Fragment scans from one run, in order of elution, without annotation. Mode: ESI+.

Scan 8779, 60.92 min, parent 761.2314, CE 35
271.1291:100 519.2498:60 675.3350:13 742.5959:8 433.2097:6 743.4637:3 475.2864:3 728.8364:3 501.2509:2 717.4579:2

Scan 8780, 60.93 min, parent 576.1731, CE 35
558.2497:100 395.1421:76 532.3745:31 537.6418:17 531.4451:16 567.3007:11 392.3061:11 393.7579:11 559.1086:10 564.3094:10 497.9049:10 498.9829:9 412.2901:8 492.1299:8 267.2598:8 442.1826:8 380.0886:8 385.0958:8 539.7543:8 235.1976:7 541.3696:7 557.2101:7 501.6017:6 489.2609:6 226.9793:6 378.2344:6 513.0593:6 507.1498:6

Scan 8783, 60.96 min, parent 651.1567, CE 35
271.0692:100 519.1154:60 520.1615:29 272.1717:26 565.1288:7 433.1942:4 566.2236:3 633.3936:3 475.1466:3 403.2134:2

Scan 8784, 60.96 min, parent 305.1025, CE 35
202.9930:100

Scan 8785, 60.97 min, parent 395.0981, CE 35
147.0253:100 377.3308:17 291.2078:11 164.9789:4 119.0388:4 231.1501:4 212.9611:2 363.3063:2 335.2103:2

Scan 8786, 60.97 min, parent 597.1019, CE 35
433.0912:100 579.3389:75 578.5068:63 553.2971:54 389.1996:31 302.3317:27 587.6085:27 551.4194:20 434.2614:17 524.5499:17 279.3026:16 586.6223:16 450.9940:16 397.2997:15 582.3903:14 505.7719:13 566.0201:12 374.4267:11 444.4000:10 552.5027:9 470.5025:9 511.2373:9 425.3110:9 546.9380:8 438.3957:8 413.7158:8 183.9640:8 420.3234:8

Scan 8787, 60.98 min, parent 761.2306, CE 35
271.0500:100 519.0898:57 433.0700:9 717.4061:4 675.1401:4 475.0430:3 742.3303:3 513.3881:3 743.4983:2 519.7269:2 724.8728:2

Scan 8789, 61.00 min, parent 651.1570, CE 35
271.0857:100 519.1304:60 520.2535:29 272.0792:26 565.0772:7 433.0646:5 633.1909:4 475.2347:3 403.2064:2 566.1585:2

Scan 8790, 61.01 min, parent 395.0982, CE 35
146.9789:100 377.2905:24 291.1601:13 165.1123:6 118.9622:5 363.3183:5 230.9972:4 335.1226:3 376.2519:2

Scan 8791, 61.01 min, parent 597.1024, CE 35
553.1465:100 433.0336:80 579.2659:60 578.2587:32 450.2693:16 451.3335:15 388.9835:14 302.0493:11 498.7009:10 463.1720:9 535.5006:9 529.3489:7 437.4183:7 587.9060:6 424.3263:6 511.3767:6 546.3713:5 574.4461:5 393.0788:5 401.2313:5 438.2062:5 445.9548:5 439.2550:5 283.2775:5 533.1599:5 411.1038:4 516.2054:4 372.2944:4

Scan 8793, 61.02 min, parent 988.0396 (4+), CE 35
1067.4622:100 1202.1167:81 1117.1282:79 909.5946:48 904.9429:40 1356.7218:36 774.7352:22 1068.3489:22 1173.6897:20 908.8783:20 1238.5533:17 1357.5126:17 970.3579:15 859.9006:15 803.5771:14 1239.4985:12 1202.9275:12 905.6538:10 975.7902:9 1118.2225:7 861.1353:6 903.3650:6 802.8855:6 724.8729:6 1139.4336:6 1116.4791:6 993.9553:6 945.3447:5

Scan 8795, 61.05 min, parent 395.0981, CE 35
146.8998:100 377.1484:28 291.1215:11 231.0402:5 165.0530:5 118.9845:3 359.2395:3 126.9138:3 335.3774:2 349.2216:2

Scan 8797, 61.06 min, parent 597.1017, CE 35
433.1935:100 553.1716:60 579.4817:32 578.5738:14 389.0052:13 549.2407:12 588.2372:11 551.4465:9 511.2127:9 444.3037:8 556.3978:8 577.8707:7 472.1766:7 240.9728:7 272.2013:5 438.0061:5 397.3358:5 498.4996:5 508.9493:5 332.3864:5 544.0593:4 507.5218:4 203.8634:4 555.5402:4 536.4775:4 515.8062:4 559.9086:3 464.8658:3

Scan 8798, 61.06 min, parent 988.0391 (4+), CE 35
1067.3560:100 1116.7935:56 1201.7766:48 908.9387:37 1202.6011:35 1173.3564:34 1356.3109:28 904.7413:21 970.3766:20 859.6229:18 1238.6597:15 909.7021:12 774.5260:12 1139.7339:9 743.2841:8 1107.6870:7 1117.7571:6 1026.4949:6 975.2559:6 1251.1368:5 702.4730:5 1119.3333:5 1252.3993:4 775.1747:4 1068.4247:4 1220.7533:4 1174.4528:4 802.9280:4

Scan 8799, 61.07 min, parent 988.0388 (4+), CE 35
1067.4836:100 909.1914:82 905.1260:67 1202.3148:62 1117.0210:46 1068.1855:43 859.7172:39 1201.6130:36 1117.7554:29 774.5298:28 1356.9081:27 1173.3650:24 970.0981:23 1070.2195:23 1203.1791:20 803.1543:17 910.1586:17 1174.2954:16 945.5178:14 1238.5807:14 938.0526:13 904.4415:9 975.3821:9 1356.1781:9 1220.4673:8 971.2822:7 917.2629:7 900.2566:6

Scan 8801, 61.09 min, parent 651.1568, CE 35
271.0551:100 519.1460:67 565.1967:6 433.2308:5 475.0941:4 403.1885:2 632.7206:2

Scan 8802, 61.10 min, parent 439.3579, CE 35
191.1602:100 393.4785:34 203.2094:33 421.2631:24 217.2516:16 249.2102:15 189.1581:7 163.1177:7 231.2108:7 245.2076:6 221.0788:5 247.1294:5 201.1918:5 205.2023:4 135.1142:4 430.7571:3 337.1848:3 235.2211:3 398.0619:2 175.0439:2 187.1403:2 147.0593:2 309.2498:2 325.1466:2 329.2904:2

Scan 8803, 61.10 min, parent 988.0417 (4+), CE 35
1116.7131:100 1067.2341:97 1173.1974:54 1202.1843:52 1201.5833:46 909.4648:37 908.7245:36 970.3680:34 1356.5714:32 904.6361:27 1238.7166:24 993.9425:18 859.4065:16 1068.0769:14 1117.7036:13 774.4457:13 775.0699:12 850.4996:12 1202.9663:11 1193.2396:11 952.3250:10 1069.7753:10 905.4912:10 743.1530:10 802.8033:9 1357.7164:9 975.5710:9 737.2793:9

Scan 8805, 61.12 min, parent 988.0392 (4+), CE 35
1067.4983:100 1117.3337:45 905.0459:38 1202.0826:37 909.1720:36 1356.6523:31 1173.6515:22 1116.6375:21 1202.8484:21 774.4760:18 910.0717:17 1068.4635:16 1238.4556:15 970.4210:14 860.0024:12 1357.5380:9 1070.0527:8 859.3737:8 725.2449:7 938.2225:7 1139.7285:6 743.1995:6 802.9662:6 1239.4092:5 1118.1770:4 945.3895:4 860.9060:4 570.3394:4

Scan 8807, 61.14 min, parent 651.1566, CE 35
271.1031:100 519.2489:67 433.2067:6 565.2283:6 475.2281:4 403.1634:3

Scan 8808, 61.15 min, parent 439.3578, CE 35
191.1591:100 203.2237:39 393.4657:26 249.1787:18 421.2800:16 217.1405:16 231.2002:10 245.2450:9 205.1730:6 247.1699:6 201.1306:5 189.1660:5 147.0993:4 403.3454:3 135.0749:3 315.3334:3 221.0674:3 261.1107:3 301.3621:3 329.2808:3 343.2784:3 287.2055:3 275.1916:2 149.1830:2 163.1098:2 430.2836:2

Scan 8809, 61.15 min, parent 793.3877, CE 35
451.3837:100 415.3930:63 469.3452:59 433.3596:53 307.3189:49 613.2753:46 775.2169:42 774.4753:27 768.5593:21 391.4529:20 738.6811:18 277.2498:15 341.1738:13 349.2638:12 309.1033:10 495.0851:10 688.4058:9 519.1107:9 257.1457:9 721.0894:8 759.9084:8 460.1889:8 748.5143:7 271.3228:7 626.1309:7 325.2230:7 247.0434:6 616.2069:6

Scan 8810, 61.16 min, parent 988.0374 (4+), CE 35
1067.2712:100 1116.7075:65 908.9021:55 1201.7478:51 904.6802:48 1202.5012:44 970.3368:38 1356.6788:36 1238.6053:33 1173.4253:27 909.6709:24 1068.2197:18 826.3898:17 1069.9524:16 774.2734:15 994.2418:15 859.6906:14 1251.5220:14 1117.3682:14 937.6509:13 933.1099:12 1220.6711:12 905.4227:11 1140.3669:11 1112.7732:7 884.6710:7 993.4600:7 895.9348:7

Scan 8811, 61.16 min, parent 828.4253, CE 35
307.3497:100 702.7543:94 469.1918:80 425.3293:75 615.3994:74 557.2668:55 521.4672:55 355.3160:54 576.4013:52 272.0971:49 652.6616:45 495.6043:42 695.4374:39 651.3261:39 270.9438:36 421.0754:32 796.1732:32

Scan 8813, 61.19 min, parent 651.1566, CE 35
271.0555:100 519.2473:67 433.1862:5 565.1174:5 475.1805:4 403.2211:2

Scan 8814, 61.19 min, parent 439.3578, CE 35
191.1008:100 203.1980:31 393.4570:27 421.2693:18 217.2197:15 249.1162:14 201.1277:7 205.2168:6 231.2533:4 245.1682:4 135.0317:4 301.3552:3 261.2630:3 383.3505:3 175.1433:3 235.0846:3 177.0801:3 189.0206:3 163.0312:3 215.0556:3 133.0255:2 149.0521:2 289.2383:2 275.2269:2 315.2573:2

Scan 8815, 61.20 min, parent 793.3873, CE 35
451.2592:100 433.3873:72 415.3881:70 307.2966:65 349.1374:45 469.4583:37 341.3132:28 323.2021:28 313.3237:24 703.1309:23 391.3962:20 631.3455:19 335.1797:17 775.0369:17 595.4997:15 269.1249:14 757.2306:13 403.3506:12 287.0279:11 539.5148:10 694.3955:10 325.1381:9 677.5043:8 619.9755:7 485.0613:6 577.3409:6 503.4016:6 373.3485:6

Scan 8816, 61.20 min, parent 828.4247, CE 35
810.4589:100 631.4520:79 806.4879:46 726.8730:46 756.6851:37 520.1214:37 615.3387:33 792.3102:25 809.2812:25 325.3698:25 765.4862:21 482.2202:21 648.9724:21 777.4640:21 450.1901:19 558.5813:19 433.3176:15

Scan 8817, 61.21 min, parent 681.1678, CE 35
301.0999:100 549.1296:46 286.1467:12 663.2576:10 595.1410:6 463.1826:5 662.2120:5 433.2783:3 505.2084:2

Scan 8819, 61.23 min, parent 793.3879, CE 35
451.2460:100 433.4077:58 415.3402:48 469.3671:48 341.2922:38 349.2302:27 307.2168:25 391.3528:24 335.2919:22 775.3817:19 359.1847:17 613.0625:12 275.3423:9 313.3118:9 403.3986:9 377.3760:7 670.3676:7 702.7253:6 707.6624:6 361.4086:6 777.9623:6 309.0614:6 323.3279:5 227.1856:5 389.3248:5 711.1111:5 756.3934:4 630.6522:4

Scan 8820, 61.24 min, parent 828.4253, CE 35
810.3930:100 615.6796:39 631.8972:35 793.3920:35 781.3713:35 801.2231:33 536.1500:32 325.3553:31 708.4074:30 485.8657:30 795.9282:28 681.4651:28 694.6907:28 665.4857:23 508.3029:23 383.3922:21

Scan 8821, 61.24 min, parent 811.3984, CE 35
734.5401:100 775.2261:53 789.6855:44 519.4685:41 488.8662:38 286.3423:36 500.4913:36 765.3361:33 532.3550:33 720.9828:33 387.1220:33 613.0711:31 301.2088:31 637.3265:28 724.4753:28 743.3820:28 784.3588:25 634.2244:18

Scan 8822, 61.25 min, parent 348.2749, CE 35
172.8122:100 313.1449:43 295.2472:32 155.0751:28 212.9787:20 330.2000:13 331.3702:7 312.3172:7 277.2434:5 306.7596:4 195.0317:3 232.0144:3 270.1708:2

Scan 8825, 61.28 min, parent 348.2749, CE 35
172.9559:100 295.2441:39 154.9584:30 313.2516:28 212.8363:20 330.1746:13 331.2724:9 109.0329:3 299.2573:3 304.1917:3

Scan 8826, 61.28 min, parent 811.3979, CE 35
793.1198:100 783.6351:87 283.1492:79 384.2254:71 739.8027:70 646.2480:62 457.5242:62 713.3404:58 504.5351:58 792.4294:54 677.6290:54 767.5920:50 647.5923:50 725.4186:50 794.1644:50 611.7366:33

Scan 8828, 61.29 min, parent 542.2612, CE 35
471.0308:100 241.1428:57 489.0969:47 349.1355:25 524.3852:22 259.2337:16 453.3435:15 523.5048:13 525.3641:13 388.8952:10 479.5303:9 223.1126:9 506.0620:9 344.9443:7 481.9238:7 425.7662:6 367.4354:6 199.1476:6 231.0758:5 519.2932:5 531.2769:5 167.0115:5 195.1824:5 395.1567:4 532.7632:4 293.2803:4 255.0647:4 533.8666:4

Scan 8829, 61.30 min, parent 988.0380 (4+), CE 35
1067.2048:100 1116.7155:82 904.6537:73 1238.6272:56 1201.9409:47 909.0012:42 970.3630:37 1173.1213:36 1069.7988:32 570.1989:27 859.8531:27 1117.3772:25 772.1194:25 661.4376:24 851.0942:22 1026.6702:21 784.9006:20 938.0765:19 1220.7280:19 952.1257:18 1251.5077:17 765.2434:14 941.3447:14 506.5623:13 1209.7034:13 696.7883:12 753.6263:12 490.2504:11

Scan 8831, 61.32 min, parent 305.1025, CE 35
202.9892:100

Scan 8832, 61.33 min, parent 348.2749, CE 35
172.9124:100 295.1936:42 313.0416:37 212.9785:25 155.0704:21 330.1709:14 312.1830:5 135.9664:3 287.9645:3

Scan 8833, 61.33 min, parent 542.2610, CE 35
471.2898:100 241.0851:64 489.0926:61 470.6636:39 453.2225:37 349.2566:29 524.4070:24 231.0916:23 258.9094:22 321.3624:20 248.9603:20 309.2065:15 344.7906:15 407.3717:14 498.3659:13 367.2087:13 265.1450:11 223.0297:11 460.1757:10 522.2358:10 523.3649:10 507.0768:10 283.2222:10 427.4434:8 277.1150:7 363.4140:7 425.0808:7 170.1385:7

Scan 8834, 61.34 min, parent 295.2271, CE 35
277.2640:100 259.2432:5 241.2259:4 249.2970:2 165.1193:2

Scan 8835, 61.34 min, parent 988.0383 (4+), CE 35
1067.3943:100 909.0837:60 1116.9589:57 1202.3623:51 1201.6692:34 1356.6249:29 904.7089:20 1068.2378:18 774.6600:17 859.4191:16 1173.7538:13 619.7947:11 910.0626:10 1239.6489:10 1238.4783:9 1117.9016:9 900.2303:8 994.2473:8 1357.4961:7 1069.8521:6 802.9965:6 1173.0999:6 620.4878:5 905.4705:5 938.0233:5 826.4891:5 1026.3533:5 1139.2061:4

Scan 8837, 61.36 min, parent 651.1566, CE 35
271.0779:100 519.2045:60 520.2833:27 272.1166:23 565.1731:5 475.1207:4 433.1460:3 566.0643:3 403.2006:2

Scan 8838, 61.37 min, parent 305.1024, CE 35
202.9711:100

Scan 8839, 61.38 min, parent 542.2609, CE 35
471.0690:100 241.1611:41 524.3920:31 248.9538:19 489.3646:19 488.6839:17 388.7465:14 394.3764:14 259.0903:13 367.3680:12 523.3425:12 492.9563:11 525.1959:11 283.1114:9 453.3373:8 231.0941:8 532.2950:7 223.2541:7 507.0986:6 521.2210:6 321.0648:5 376.9859:5 308.9086:5 339.3392:5 533.5138:5 426.4393:5 427.2651:4 291.1205:4

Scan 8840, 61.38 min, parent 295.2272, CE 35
277.2731:100 259.2087:4 241.2213:2 171.1163:2

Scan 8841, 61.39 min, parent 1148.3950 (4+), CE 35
961.6221:100 1334.3695:64 1335.0824:48 1369.7811:31 876.6620:30 1370.4449:30 1419.4045:26 925.9594:24 1469.0345:19 770.2537:15 1609.2334:12 827.4869:9 904.9410:8 1582.4692:7 1525.5679:6 952.5629:6 868.3744:6 1420.1545:5 926.6257:5 1044.0975:5 1121.5815:5 869.6415:4 820.1177:4 713.8582:4 1250.3894:3 1610.7123:3 841.7522:3 763.4064:3

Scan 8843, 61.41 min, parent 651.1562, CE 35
271.0731:100 519.1992:64 272.0616:34 520.1619:34 565.0592:6 433.1720:5 566.1633:4 475.2179:3

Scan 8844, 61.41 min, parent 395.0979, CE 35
146.9752:100 377.2841:27 291.1506:15 167.1409:7 376.4086:7 164.9990:5 118.9941:5 127.0181:4 230.9640:2

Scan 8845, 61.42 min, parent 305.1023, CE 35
202.9923:100

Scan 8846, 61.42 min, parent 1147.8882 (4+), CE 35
1334.9851:100 1334.3246:76 1370.0995:56 961.5104:55 926.2344:37 962.1758:36 876.6461:34 1419.9835:34 1469.1156:33 1419.3225:25 770.5466:14 826.8336:10 1525.5876:10 905.2296:9 827.4785:9 1371.0087:9 912.1471:8 1609.7178:8 927.2098:7 952.6342:7 938.1664:7 1469.9557:6 704.9666:5 686.8965:5 820.6777:4 897.3085:4 1526.4591:4 1582.7001:4

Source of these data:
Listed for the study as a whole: Petroselinum crispum, blank sample
Instrument: LTQ-FT (Thermo Fisher Scientific)
Sample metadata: treatment: cultivation shelf grown; cultivar: Paramount; organism: Petroselinum crispum
Data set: LC-MS analysis of parsley
